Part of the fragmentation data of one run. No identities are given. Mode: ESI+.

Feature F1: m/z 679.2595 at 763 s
m_z <- c(163.0653, 222.0473, 283.0313, 285.8784, 337.0609, 337.1035, 338.1046, 355.9781, 365.1348, 366.1373, 367.1422, 402.7876, 404.7748, 490.2404, 503.1652, 595.5356, 612.6348, 620.8314)
i <- c(3, 4, 4, 3, 5, 49, 5, 3, 100, 12, 4, 4, 3, 3, 4, 3, 3, 3)

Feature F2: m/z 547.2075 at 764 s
m_z <- c(115.9565, 179.0062, 211.9852, 233.0802, 336.8605, 337.1031, 337.7937, 338.1105, 339.1103, 435.5124, 470.9878, 526.4879, 526.9935)
i <- c(5, 2, 2, 12, 3, 100, 2, 27, 2, 3, 3, 4, 5)

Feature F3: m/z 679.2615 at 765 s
m_z <- c(105.0315, 149.0638, 212.9947, 318.9678, 328.9294, 337.1021, 338.1059, 365.0721, 365.1345, 366.1396, 367.1319, 367.1554, 405.8049, 421.2594, 460.9914, 512.3563, 550.7687, 637.5267)
i <- c(3, 3, 3, 3, 4, 57, 9, 4, 100, 28, 4, 3, 5, 3, 3, 3, 3, 4)

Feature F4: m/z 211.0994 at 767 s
m_z <- c(77.0373, 88.9678, 90.0147, 95.0433, 99.9861, 105.0334, 149.0587, 149.1014, 150.0584, 151.0395, 180.9130, 186.9636, 197.0166, 203.9510)
i <- c(2, 3, 4, 4, 4, 52, 100, 4, 10, 3, 2, 2, 3, 3)

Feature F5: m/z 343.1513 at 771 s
m_z <- c(105.0327, 106.0352, 163.0313, 163.0735, 164.0772, 208.8615, 283.0222)
i <- c(22, 4, 2, 100, 12, 3, 3)

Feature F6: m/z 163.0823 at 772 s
m_z <- c(95.0440, 98.9811, 105.0310, 106.0392, 117.9792, 143.9928)
i <- c(10, 8, 100, 20, 17, 9)

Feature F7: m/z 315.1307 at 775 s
m_z <- c(105.0318, 149.0595, 150.0629)
i <- c(12, 100, 12)

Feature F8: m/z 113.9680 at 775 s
m_z <- c(90.9460, 108.9569)
i <- c(100, 41)

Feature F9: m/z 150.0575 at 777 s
m_z <- c(95.0486, 105.0327, 106.0119, 106.0340, 132.0003, 138.0491, 141.9602, 150.0610)
i <- c(5, 100, 8, 21, 7, 5, 4, 68)

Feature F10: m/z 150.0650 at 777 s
m_z <- c(93.0688, 99.0025, 105.0333, 106.0354, 108.9884, 111.9488, 114.0887, 126.9600, 132.0002, 150.0631)
i <- c(6, 6, 100, 19, 5, 4, 5, 5, 7, 81)

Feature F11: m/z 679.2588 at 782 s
m_z <- c(282.0835, 337.1061, 338.1072, 339.1101, 365.0917, 365.1362, 365.8682, 366.1406, 366.8952, 367.1385, 382.9729, 412.4867, 478.0827, 526.8389, 556.3971, 573.4673, 610.8679, 618.5442)
i <- c(3, 59, 12, 5, 6, 100, 3, 26, 2, 5, 2, 2, 2, 3, 3, 3, 2, 3)

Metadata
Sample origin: Homo sapiens
MS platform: maXis
Sample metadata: material: feces
Study: Danone fermentation study
MassIVE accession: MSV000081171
